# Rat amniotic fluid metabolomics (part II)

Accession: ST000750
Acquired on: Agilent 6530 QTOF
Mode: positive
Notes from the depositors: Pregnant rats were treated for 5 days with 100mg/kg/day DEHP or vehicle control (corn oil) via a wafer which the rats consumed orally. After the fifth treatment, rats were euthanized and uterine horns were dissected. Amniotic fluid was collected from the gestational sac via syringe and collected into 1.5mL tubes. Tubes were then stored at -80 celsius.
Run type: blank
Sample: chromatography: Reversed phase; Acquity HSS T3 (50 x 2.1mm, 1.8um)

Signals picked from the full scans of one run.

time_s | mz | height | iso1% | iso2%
1399 | 443.769 | 3.7e3 | - | -
1399 | 650.471 | 3.6e3 | - | -
1399 | 155.110 | 1.8e4 | 18 | -
1399 | 290.238 | 1.1e4 | 40 | -
1399 | 196.136 | 1.1e4 | 26 | -
1399 | 420.765 | 8.1e3 | - | -
1399 | 271.263 | 5.5e3 | - | -
1399 | 310.750 | 5.4e3 | - | -
1399 | 598.903 | 5.1e3 | - | -
1399 | 817.560 | 4.9e3 | - | -
1399 | 620.913 | 4.8e3 | - | -
1399 | 706.992 | 3.5e3 | 67 | -
1399 | 293.243 | 3.4e3 | - | -
1400 | 431.766 | 2.5e4 | 52 | -
1400 | 576.885 | 4.4e3 | - | -
1400 | 831.047 | 3.5e3 | 94 | -
1400 | 819.043 | 3.4e3 | 62 | -
1400 | 365.233 | 5.4e3 | - | -
1400 | 478.335 | 5.0e3 | 34 | -
1400 | 755.019 | 4.0e3 | 85 | -
1400 | 372.325 | 3.9e3 | - | -
1400 | 756.530 | 3.6e3 | - | -
1401 | 695.517 | 2.3e4 | 40 | -
1401 | 554.375 | 6.7e3 | 59 | -
1401 | 617.471 | 6.4e3 | - | -
1401 | 758.562 | 4.7e3 | 52 | -
1401 | 573.450 | 1.1e4 | 44 | -
1401 | 532.360 | 7.1e3 | 59 | -
1401 | 834.589 | 7.0e3 | 60 | -
1401 | 436.774 | 6.9e3 | - | -
1401 | 617.464 | 6.4e3 | 48 | -
1401 | 182.973 | 3.6e3 | - | -
1402 | 856.576 | 2.0e4 | 48 | 24
1402 | 719.566 | 8.2e3 | - | -
1402 | 794.534 | 6.6e3 | 49 | -
1402 | 510.347 | 6.3e3 | 61 | -
1402 | 836.548 | 1.1e4 | - | -
1402 | 870.563 | 7.5e3 | 59 | -
1402 | 603.483 | 6.5e3 | 40 | -
1402 | 810.564 | 5.3e3 | 51 | -
